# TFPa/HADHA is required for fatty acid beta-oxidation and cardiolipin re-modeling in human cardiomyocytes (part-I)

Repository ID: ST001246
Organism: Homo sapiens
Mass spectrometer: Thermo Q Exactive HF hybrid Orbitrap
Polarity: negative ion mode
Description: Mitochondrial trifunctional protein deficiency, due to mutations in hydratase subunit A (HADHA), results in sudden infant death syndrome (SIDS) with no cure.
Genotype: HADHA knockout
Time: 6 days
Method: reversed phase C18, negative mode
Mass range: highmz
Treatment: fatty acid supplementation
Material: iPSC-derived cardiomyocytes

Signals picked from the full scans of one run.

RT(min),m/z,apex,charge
5.07,1461.0872,2.4e4,-
5.08,1977.9230,1.8e4,1
5.09,1676.1517,5.7e4,1
5.09,1690.1673,3.9e4,1
5.09,1460.0729,2.7e4,-
5.09,1305.8025,2.7e4,1
5.09,1668.1386,2.6e4,1
5.09,1680.1355,2.5e4,-
5.09,1682.1581,2.4e4,1
5.09,1951.9162,2.2e4,2
5.09,1521.0480,2.1e4,-
5.09,1964.9225,1.9e4,2
5.09,1502.1023,1.9e4,-
5.09,1588.1535,1.3e5,1
5.09,1602.1491,1.3e5,-
5.09,1652.1898,1.1e5,-
5.09,1603.1293,9.8e4,-
5.09,1488.0435,8.9e4,-
5.09,1456.0462,8.3e4,1
5.09,1694.1588,6.9e4,1
5.09,1708.1765,4.6e4,1
5.09,1961.9248,3.8e4,1
5.09,1962.4274,3.3e4,1
5.09,1657.1392,3.3e4,1
5.09,1673.1638,2.5e4,-
5.10,1560.6312,3.2e4,1
5.10,1582.6430,2.0e4,-
5.10,1438.0237,1.9e4,-
5.10,1569.6368,3.8e4,2
5.10,1573.6388,2.2e4,1
5.10,1961.4240,3.4e4,-
5.10,1974.9305,1.9e4,1
5.11,1538.0779,1.2e5,-
5.11,1528.1220,7.0e4,1
5.11,1644.1119,2.6e4,-
5.11,1616.1698,6.9e4,1
5.11,1520.0968,2.7e4,-
5.11,1674.1699,2.3e4,-
5.11,1681.1471,2.2e4,-
5.11,1298.0517,2.0e4,1
5.11,1355.9307,1.9e4,-
5.12,1620.1442,1.2e5,1
5.12,1322.0611,5.3e4,1
5.12,1296.0456,4.8e4,1
5.12,1593.0895,4.0e4,-
5.12,1387.0617,3.5e4,1
5.12,1442.1127,3.0e4,1
5.12,1353.9258,2.8e4,1
5.12,1645.1219,2.7e4,-
5.12,1894.2918,2.2e4,1
5.12,1264.8654,2.0e4,1
5.12,1441.0177,1.9e4,1
5.12,1502.1515,1.8e4,1
5.12,1277.8102,1.3e5,1
5.12,1564.1064,9.4e4,1
5.12,1536.1166,5.0e4,-
5.12,1459.0997,3.8e4,1
5.12,1239.8402,2.5e4,1
5.12,1415.0120,2.4e4,1
5.12,1467.0395,1.9e4,1
5.12,1563.0740,4.3e4,-
5.12,1476.0398,2.7e4,1
5.13,1543.1016,3.0e4,-
5.13,1592.0821,4.4e4,-
5.13,1792.2288,3.6e4,1
5.13,1552.0394,3.2e4,-
5.13,1505.0379,1.0e5,-
5.13,1630.1462,8.6e4,1
5.13,1614.1470,5.5e4,-
5.13,1553.0529,5.3e4,-
5.13,1642.1864,4.9e4,1
5.13,1537.1138,3.8e4,-
5.13,1702.1675,2.6e4,-
5.13,1536.0325,2.1e4,-
5.13,1569.1056,2.0e4,-
5.14,1562.0840,4.4e4,-
5.14,1629.1420,7.2e4,-
5.14,1528.0297,3.5e4,1
5.14,1618.0922,3.5e4,1
5.14,1664.1773,3.2e4,-
5.14,1703.1703,2.6e4,-
5.14,1644.1845,2.0e4,-
5.14,1716.1855,1.8e4,-
5.14,1617.0759,1.7e4,-
5.15,1554.0672,9.0e4,-
5.15,1646.1750,6.6e4,1
5.15,1633.1336,5.1e4,-
5.15,1553.1228,3.7e4,-
5.15,1577.0604,2.0e4,-
5.15,1295.0336,1.9e4,-
5.15,1728.1823,1.7e4,1
5.15,1653.1937,1.2e5,1
5.15,1660.1949,9.4e4,1
5.15,1625.1613,7.9e4,-
5.15,1602.1037,6.1e4,-
5.15,1640.1813,5.1e4,-
5.15,1736.1789,1.7e4,-
5.16,1294.0303,2.4e4,-
5.16,1482.0875,9.5e4,-
5.16,1655.1833,4.0e4,-
5.16,1591.1150,2.6e4,-
5.16,1678.2016,6.0e4,1
5.16,1664.1904,5.1e4,1
5.17,1592.1582,3.0e4,1
5.17,1720.1799,3.0e4,1
5.17,1641.1721,2.1e4,-
5.17,1696.1550,1.9e4,-
5.17,1583.1404,1.3e5,1
5.17,1509.1092,1.3e5,1
5.17,1624.1576,1.1e5,-
5.17,1618.1894,6.2e4,1
5.17,1588.1411,3.4e4,-
5.17,1718.1921,1.7e4,-
5.17,1597.1661,1.3e5,-
5.17,1650.1789,4.0e4,-
5.17,1705.1831,2.8e4,1
5.17,1692.1868,2.2e4,1
5.18,1663.1916,3.5e4,-
5.18,1298.8386,1.9e4,-
5.18,1530.1175,8.8e4,1
5.18,1704.1809,3.2e4,-
5.18,1700.1846,1.7e4,1
5.18,1719.1953,1.7e4,-
5.18,1554.1435,4.8e4,1
5.18,1255.7895,3.2e4,1
5.18,1657.1579,2.6e4,1
5.18,1529.1406,1.7e4,-
5.18,1568.1686,1.0e5,1
5.18,1614.1143,4.7e4,1
5.18,1683.1857,3.1e4,1
5.18,1543.1484,2.9e4,-
5.18,1297.8354,2.8e4,-
5.18,1633.1595,2.2e4,-
5.19,1621.1909,2.1e4,-
5.19,1577.0849,1.9e4,-
5.20,1536.0412,5.6e4,-
5.20,1588.0917,4.7e4,1
5.20,1561.0616,3.3e4,-
5.20,1510.0212,3.2e4,1
5.20,1496.0588,1.2e5,1
5.20,1562.0761,9.7e4,1
5.20,1440.0873,9.3e4,-
5.20,1480.0738,8.6e4,1
5.20,1639.1091,7.8e4,1
5.20,1500.0904,5.5e4,1
5.20,1438.0235,5.4e4,1
5.20,1486.0256,4.7e4,1
5.20,1620.1950,3.2e4,-
5.20,1436.0990,2.9e4,-
5.20,1550.0158,2.8e4,1
5.21,1543.9963,5.6e4,1
5.21,1437.0995,4.3e4,-
5.23,1372.0620,4.4e4,-
5.23,1716.6809,3.4e4,-
5.23,1646.1970,2.2e4,-
5.23,1421.0144,1.9e4,-
5.23,1613.1684,1.3e5,1
5.23,1441.0886,1.2e5,1
5.23,1335.9120,8.0e4,1
5.23,1221.8269,7.4e4,-
5.23,1445.0328,6.7e4,-
5.23,1447.3116,5.1e4,2
5.23,1557.1965,5.0e4,-
5.23,1485.1390,4.7e4,-
5.23,1716.1879,4.0e4,1
5.23,1251.7934,3.7e4,1
5.23,1426.0317,3.4e4,-
5.23,1223.8320,3.4e4,-
5.23,1707.2174,3.2e4,-
5.23,1343.8146,3.0e4,1
5.23,1234.7979,2.4e4,-
5.23,1216.7803,2.3e4,-
5.24,1246.8583,5.8e4,-
5.24,1446.7619,4.2e4,-
5.24,1719.2225,3.4e4,2
5.24,1583.2174,1.0e5,1
5.24,1508.1990,6.0e4,-
5.24,1992.4156,5.4e4,1
5.24,1959.3174,4.6e4,1
5.24,1460.0500,3.9e4,1
5.24,1360.9372,3.6e4,-
5.24,1292.0518,3.4e4,1
5.24,1319.8885,3.3e4,-
5.24,1379.9929,3.2e4,-
5.25,1506.1927,1.0e5,-
5.25,1245.0243,6.8e4,-
5.25,1443.0910,4.9e4,-
5.25,1966.3910,3.2e4,1
5.25,1733.7331,4.2e4,-
5.25,1293.8665,3.8e4,1
5.25,1431.0234,3.6e4,1
5.25,1723.7664,3.5e4,-
5.25,1507.1965,1.1e5,-
5.25,1495.1346,6.9e4,-
5.25,1488.0546,5.8e4,-
5.25,1586.1948,4.6e4,-
5.25,1246.0250,4.1e4,1
5.25,1278.8138,3.0e4,-
5.25,1627.9519,2.2e4,-
5.26,1599.2109,1.3e5,1
